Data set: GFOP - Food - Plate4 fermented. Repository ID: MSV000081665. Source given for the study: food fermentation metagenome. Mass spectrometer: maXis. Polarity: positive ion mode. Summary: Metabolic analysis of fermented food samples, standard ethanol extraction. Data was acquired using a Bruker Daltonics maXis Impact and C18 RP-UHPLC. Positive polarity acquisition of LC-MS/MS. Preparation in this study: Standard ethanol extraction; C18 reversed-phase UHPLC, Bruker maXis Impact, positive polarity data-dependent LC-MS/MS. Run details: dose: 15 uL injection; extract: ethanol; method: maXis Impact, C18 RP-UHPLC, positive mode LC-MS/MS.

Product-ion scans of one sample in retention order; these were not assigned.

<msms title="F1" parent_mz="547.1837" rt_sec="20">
<mzs>203.051 205.068 365.105 366.108 367.110</mzs>
<intensities>0.02 0.16 1.00 0.14 0.03</intensities>
</msms>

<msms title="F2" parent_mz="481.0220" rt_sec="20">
<mzs>134.997 136.060 137.046 174.041 203.055 205.070 247.078 259.078 277.085 297.047 347.094 365.106 366.103 421.133 479.160</mzs>
<intensities>0.05 0.14 0.14 0.05 0.05 0.08 0.11 0.54 0.05 0.05 0.09 1.00 0.13 0.09 0.04</intensities>
</msms>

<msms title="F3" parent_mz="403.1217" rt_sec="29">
<mzs>224.091 241.068 242.071 403.121</mzs>
<intensities>0.03 1.00 0.09 0.66</intensities>
</msms>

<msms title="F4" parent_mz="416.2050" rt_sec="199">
<mzs>104.107 125.000 184.072 222.088 224.102 256.093 258.107 299.114 312.118 313.121 326.136 369.194 416.206</mzs>
<intensities>0.25 0.04 1.00 0.13 0.07 0.31 0.05 0.06 0.46 0.05 0.18 0.05 0.16</intensities>
</msms>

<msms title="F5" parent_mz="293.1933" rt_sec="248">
<mzs>72.081 115.006 156.137 157.054 171.067 175.064 189.074 193.073 193.122 194.087 202.128 207.088 211.126 212.095 213.096 230.105 231.108 239.104 248.117 249.118 257.117 275.128</mzs>
<intensities>0.22 0.03 0.04 0.05 0.05 0.06 0.03 0.08 0.07 0.11 0.11 0.10 0.04 0.43 0.05 1.00 0.10 0.09 0.87 0.07 0.14 0.04</intensities>
</msms>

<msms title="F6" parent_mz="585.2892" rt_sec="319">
<mzs>155.105 229.136 413.176 414.180 558.014 585.288</mzs>
<intensities>0.02 0.02 0.20 0.05 0.06 1.00</intensities>
</msms>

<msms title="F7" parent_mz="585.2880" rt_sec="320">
<mzs>155.105 173.117 229.144 243.082 413.180 414.183 423.239 558.011 585.287</mzs>
<intensities>0.02 0.03 0.04 0.02 0.31 0.04 0.02 0.02 1.00</intensities>
</msms>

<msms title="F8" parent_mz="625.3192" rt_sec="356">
<mzs>393.971 455.988 475.992 477.989 540.006 541.009 558.015 622.028 623.031 625.318</mzs>
<intensities>0.02 0.02 0.03 0.05 0.11 0.02 0.04 1.00 0.26 0.02</intensities>
</msms>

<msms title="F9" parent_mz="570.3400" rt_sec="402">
<mzs>104.106 184.073 185.076 186.078 222.090 239.094 245.142 256.093 258.113 299.111 312.123 354.172 412.203</mzs>
<intensities>0.17 1.00 0.07 0.06 0.10 0.06 0.07 0.12 0.06 0.14 0.18 0.10 0.07</intensities>
</msms>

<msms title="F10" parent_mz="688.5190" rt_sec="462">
<mzs>89.060 133.060 133.086 134.090 177.113 221.137 459.288 503.305 504.310 688.523</mzs>
<intensities>0.37 0.10 1.00 0.09 0.63 0.18 0.08 0.66 0.09 0.25</intensities>
</msms>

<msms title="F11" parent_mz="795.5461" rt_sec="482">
<mzs>89.059 795.544</mzs>
<intensities>0.04 1.00</intensities>
</msms>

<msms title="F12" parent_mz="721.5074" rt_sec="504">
<mzs>577.514 721.506</mzs>
<intensities>0.02 1.00</intensities>
</msms>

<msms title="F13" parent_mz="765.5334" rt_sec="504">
<mzs>184.074 765.531</mzs>
<intensities>0.15 1.00</intensities>
</msms>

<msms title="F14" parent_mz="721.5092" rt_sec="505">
<mzs>721.508</mzs>
<intensities>1.00</intensities>
</msms>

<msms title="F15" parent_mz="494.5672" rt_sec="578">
<mzs>242.281 492.565 494.565</mzs>
<intensities>0.05 0.04 1.00</intensities>
</msms>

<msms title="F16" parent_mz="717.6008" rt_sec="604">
<mzs>184.077 411.354 433.332 439.394 577.511 601.514 717.603</mzs>
<intensities>0.06 0.10 0.06 0.06 0.06 0.08 1.00</intensities>
</msms>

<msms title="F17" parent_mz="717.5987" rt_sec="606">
<mzs>267.267 433.330 439.382 575.498 577.519 579.536 580.532 717.601</mzs>
<intensities>0.05 0.08 0.11 0.05 0.06 0.08 0.05 1.00</intensities>
</msms>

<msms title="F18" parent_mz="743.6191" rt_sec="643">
<mzs>184.072 439.374 461.370 603.532 605.556 741.492 741.816 743.615</mzs>
<intensities>0.10 0.11 0.05 0.05 0.09 0.07 0.05 1.00</intensities>
</msms>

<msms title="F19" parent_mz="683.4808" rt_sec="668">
<mzs>628.759 683.475</mzs>
<intensities>0.06 1.00</intensities>
</msms>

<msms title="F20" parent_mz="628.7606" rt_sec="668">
<mzs>389.248 628.760</mzs>
<intensities>0.05 1.00</intensities>
</msms>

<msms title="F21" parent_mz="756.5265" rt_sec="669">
<mzs>184.075 756.529</mzs>
<intensities>0.15 1.00</intensities>
</msms>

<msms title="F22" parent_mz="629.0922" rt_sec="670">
<mzs>467.313 629.096</mzs>
<intensities>0.04 1.00</intensities>
</msms>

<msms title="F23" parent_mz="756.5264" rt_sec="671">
<mzs>184.073 702.131 756.528</mzs>
<intensities>0.11 0.06 1.00</intensities>
</msms>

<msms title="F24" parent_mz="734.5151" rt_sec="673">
<mzs>731.491 731.827 732.153 732.489 734.515</mzs>
<intensities>0.34 0.56 0.35 0.18 1.00</intensities>
</msms>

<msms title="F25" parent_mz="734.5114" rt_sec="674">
<mzs>731.485 731.824 732.149 732.494 734.513</mzs>
<intensities>0.40 0.33 0.30 0.12 1.00</intensities>
</msms>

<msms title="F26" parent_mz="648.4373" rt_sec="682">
<mzs>438.287 648.441</mzs>
<intensities>0.05 1.00</intensities>
</msms>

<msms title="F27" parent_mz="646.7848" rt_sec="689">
<mzs>409.263 496.823 621.421 632.100 632.445 643.436 643.768 644.098 644.439 644.766</mzs>
<intensities>0.10 0.08 0.09 0.09 0.11 0.44 1.00 0.54 0.15 0.09</intensities>
</msms>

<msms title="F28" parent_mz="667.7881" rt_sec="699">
<mzs>664.435 667.786</mzs>
<intensities>0.03 1.00</intensities>
</msms>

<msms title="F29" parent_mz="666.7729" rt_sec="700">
<mzs>117.091 342.214 351.227 389.254 417.249 438.799 447.293 475.304 505.329 663.117 663.456 663.772 666.773</mzs>
<intensities>0.07 0.06 0.06 0.08 0.06 0.06 0.07 0.08 0.06 0.11 0.20 0.08 1.00</intensities>
</msms>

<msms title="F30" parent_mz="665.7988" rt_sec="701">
<mzs>117.093 409.269 525.347 651.431 651.779 662.778 663.115 663.454 663.783 664.187</mzs>
<intensities>0.19 0.17 0.24 0.23 0.20 1.00 0.94 0.60 0.23 0.42</intensities>
</msms>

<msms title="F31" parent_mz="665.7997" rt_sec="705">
<mzs>380.249 409.764 562.274 621.421 662.781 663.115 663.449 663.782</mzs>
<intensities>0.09 0.11 0.10 0.16 0.97 1.00 0.59 0.21</intensities>
</msms>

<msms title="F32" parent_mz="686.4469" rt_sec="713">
<mzs>475.287 670.784 671.119 671.447 683.435 686.450</mzs>
<intensities>0.05 0.09 0.11 0.05 0.05 1.00</intensities>
</msms>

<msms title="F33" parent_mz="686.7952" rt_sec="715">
<mzs>380.260 447.295 467.309 481.303 670.798 671.449 686.799</mzs>
<intensities>0.03 0.05 0.03 0.03 0.04 0.03 1.00</intensities>
</msms>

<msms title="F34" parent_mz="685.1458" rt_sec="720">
<mzs>380.244 467.821 525.344 559.515 621.416 682.129 682.194 682.466 682.798 683.136 683.452</mzs>
<intensities>0.24 0.18 0.18 0.17 0.21 0.86 0.19 1.00 0.99 0.59 0.24</intensities>
</msms>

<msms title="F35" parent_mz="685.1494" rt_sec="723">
<mzs>389.247 408.255 409.273 438.293 438.797 496.329 679.460 682.128 682.463 682.794 683.121 683.456</mzs>
<intensities>0.19 0.11 0.10 0.13 0.19 0.11 0.16 0.58 1.00 0.30 0.28 0.14</intensities>
</msms>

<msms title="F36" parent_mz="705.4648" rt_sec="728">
<mzs>417.245 686.808 690.797 705.464</mzs>
<intensities>0.08 0.09 0.11 1.00</intensities>
</msms>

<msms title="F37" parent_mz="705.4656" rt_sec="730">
<mzs>687.143 690.133 690.467 690.804 701.809 702.149 705.464</mzs>
<intensities>0.06 0.08 0.13 0.09 0.07 0.06 1.00</intensities>
</msms>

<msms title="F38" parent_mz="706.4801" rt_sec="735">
<mzs>438.792 496.326 690.128 690.491 704.503 706.480</mzs>
<intensities>0.04 0.05 0.03 0.04 0.12 1.00</intensities>
</msms>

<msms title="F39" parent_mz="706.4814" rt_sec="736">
<mzs>409.263 467.302 704.502 706.481</mzs>
<intensities>0.02 0.03 0.04 1.00</intensities>
</msms>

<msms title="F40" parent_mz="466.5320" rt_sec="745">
<mzs>465.234 466.535</mzs>
<intensities>0.04 1.00</intensities>
</msms>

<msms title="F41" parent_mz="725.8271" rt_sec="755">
<mzs>380.245 583.404 685.428 725.830</mzs>
<intensities>0.05 0.04 0.04 1.00</intensities>
</msms>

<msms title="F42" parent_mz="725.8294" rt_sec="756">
<mzs>175.132 685.430 725.829</mzs>
<intensities>0.05 0.07 1.00</intensities>
</msms>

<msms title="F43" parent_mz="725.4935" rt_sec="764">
<mzs>351.230 467.306 554.377 685.434 686.442 725.493</mzs>
<intensities>0.02 0.04 0.02 0.03 0.02 1.00</intensities>
</msms>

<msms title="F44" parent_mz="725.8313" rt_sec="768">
<mzs>685.425 725.831</mzs>
<intensities>0.05 1.00</intensities>
</msms>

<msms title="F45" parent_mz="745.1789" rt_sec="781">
<mzs>744.143 744.487 744.842 745.178 745.510</mzs>
<intensities>0.06 0.06 0.79 1.00 0.63</intensities>
</msms>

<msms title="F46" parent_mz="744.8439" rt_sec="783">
<mzs>409.268 467.310 744.844</mzs>
<intensities>0.06 0.04 1.00</intensities>
</msms>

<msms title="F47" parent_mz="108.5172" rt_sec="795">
<mzs>72.936 87.003 88.004 90.947 96.008 97.011 99.948 101.946 106.015</mzs>
<intensities>0.12 0.34 0.18 0.41 0.29 0.47 1.00 0.25 0.20</intensities>
</msms>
